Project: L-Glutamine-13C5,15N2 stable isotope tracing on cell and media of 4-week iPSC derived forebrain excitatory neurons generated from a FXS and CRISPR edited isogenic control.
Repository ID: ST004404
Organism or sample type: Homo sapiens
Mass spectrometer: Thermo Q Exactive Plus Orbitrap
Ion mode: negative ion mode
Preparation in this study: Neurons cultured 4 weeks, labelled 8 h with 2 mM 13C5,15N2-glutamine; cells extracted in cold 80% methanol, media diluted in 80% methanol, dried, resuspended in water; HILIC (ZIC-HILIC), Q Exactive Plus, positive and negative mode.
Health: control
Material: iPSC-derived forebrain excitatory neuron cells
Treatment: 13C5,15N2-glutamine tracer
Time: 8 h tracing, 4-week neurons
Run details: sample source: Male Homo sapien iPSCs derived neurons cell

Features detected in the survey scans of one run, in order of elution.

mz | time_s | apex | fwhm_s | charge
217.084 | 131 | 1.4e5 | 26 | -
215.057 | 131 | 1.4e5 | 17 | -
129.045 | 131 | 1.4e5 | 10 | -
176.065 | 131 | 1.4e5 | 10 | -
175.098 | 131 | 1.4e5 | 23 | -
197.057 | 131 | 1.4e5 | 20 | -
245.115 | 131 | 1.3e5 | 5 | -
139.061 | 131 | 1.3e5 | 32 | -
244.120 | 131 | 1.3e5 | 5 | -
139.014 | 131 | 1.3e5 | 17 | -
246.100 | 131 | 1.3e5 | 22 | -
257.079 | 131 | 1.3e5 | 7 | -
174.030 | 131 | 1.3e5 | 9 | -
229.073 | 131 | 1.2e5 | 6 | -
188.046 | 131 | 1.2e5 | 9 | -
127.014 | 131 | 1.2e5 | 7 | -
179.093 | 131 | 1.2e5 | 10 | -
85.039 | 131 | 1.2e5 | 11 | -
103.029 | 131 | 1.2e5 | 13 | -
254.105 | 131 | 1.1e5 | 13 | -
226.084 | 131 | 1.1e5 | 10 | -
204.052 | 131 | 1.1e5 | 13 | -
308.127 | 131 | 1.1e5 | 6 | -
265.121 | 131 | 1.1e5 | 7 | -
254.116 | 131 | 1.1e5 | 23 | -
182.056 | 131 | 1.0e5 | 6 | -
126.055 | 131 | 1.0e5 | 26 | -
169.061 | 131 | 1.0e5 | 7 | -
126.066 | 131 | 1.0e5 | 19 | -
221.068 | 131 | 9.8e4 | 9 | -
205.109 | 131 | 9.7e4 | 19 | -
238.073 | 131 | 9.7e4 | 9 | -
217.109 | 131 | 9.5e4 | 14 | -
263.105 | 131 | 9.5e4 | 10 | -
214.092 | 131 | 9.4e4 | 12 | -
268.132 | 131 | 9.2e4 | 4 | -
224.057 | 131 | 9.1e4 | 6 | -
235.083 | 131 | 8.7e4 | 4 | -
76.003 | 133 | 7.2e5 | 11 | -
134.046 | 133 | 5.5e5 | 61 | -
76.987 | 133 | 3.6e5 | 11 | -
117.033 | 133 | 2.7e5 | 11 | -
85.003 | 133 | 1.9e5 | 9 | -
417.074 | 133 | 1.7e5 | 10 | -
96.019 | 133 | 1.3e5 | 6 | -
214.109 | 133 | 1.3e5 | 26 | -
96.032 | 133 | 1.2e5 | 6 | -
158.060 | 133 | 1.2e5 | 13 | -
667.191 | 133 | 3.7e5 | 6 | 1
689.173 | 133 | 2.3e5 | 7 | 1
355.074 | 133 | 2.2e5 | 10 | 1
277.018 | 134 | 2.7e5 | 9 | 1
193.048 | 134 | 1.3e5 | 6 | -
155.107 | 134 | 1.2e5 | 7 | -
121.028 | 136 | 3.2e5 | 9 | -
395.066 | 136 | 9.1e4 | 13 | 1
307.113 | 137 | 2.4e5 | 7 | -
507.057 | 137 | 1.1e5 | 11 | -
351.034 | 137 | 1.0e5 | 9 | 1
100.998 | 139 | 4.0e5 | 6 | -
174.041 | 139 | 1.5e5 | 27 | -
268.096 | 139 | 1.4e5 | 6 | -
168.041 | 139 | 1.4e5 | 10 | -
192.088 | 139 | 1.2e5 | 9 | -
181.051 | 139 | 1.2e5 | 9 | -
121.003 | 139 | 1.2e5 | 16 | -
242.068 | 139 | 1.1e5 | 17 | -
213.186 | 139 | 1.1e5 | 14 | -
130.050 | 139 | 9.4e4 | 12 | -
106.004 | 139 | 9.2e4 | 6 | -
198.041 | 139 | 9.2e4 | 10 | -
185.057 | 139 | 9.1e4 | 7 | -
242.176 | 140 | 5.2e5 | 6 | 1
208.062 | 140 | 1.0e5 | 10 | -
112.998 | 140 | 8.8e4 | 6 | -
100.984 | 141 | 1.0e5 | 12 | -
129.091 | 143 | 3.7e5 | 20 | -
307.134 | 143 | 2.3e5 | 7 | 1
162.959 | 143 | 1.0e5 | 12 | -
415.140 | 143 | 2.6e5 | 6 | 1
121.028 | 144 | 3.5e5 | 16 | -
398.087 | 144 | 3.5e5 | 6 | -
207.012 | 144 | 1.5e5 | 7 | -
185.027 | 144 | 1.4e5 | 9 | -
172.957 | 144 | 1.4e5 | 10 | -
95.979 | 144 | 1.1e5 | 55 | -
447.130 | 144 | 1.1e5 | 9 | 1
255.114 | 146 | 5.9e5 | 7 | 1
228.160 | 146 | 1.1e5 | 4 | -
154.086 | 146 | 1.1e5 | 19 | -
80.010 | 146 | 9.5e4 | 19 | -
215.009 | 146 | 9.0e4 | 16 | -
182.046 | 147 | 3.4e5 | 17 | -
463.203 | 147 | 3.2e5 | 5 | 1
213.963 | 147 | 2.7e5 | 12 | -
238.128 | 147 | 9.5e4 | 10 | -
454.166 | 147 | 6.3e5 | 6 | 1
464.187 | 147 | 3.6e5 | 5 | 1
231.589 | 147 | 1.8e5 | 4 | -
498.171 | 147 | 1.1e5 | 6 | 1
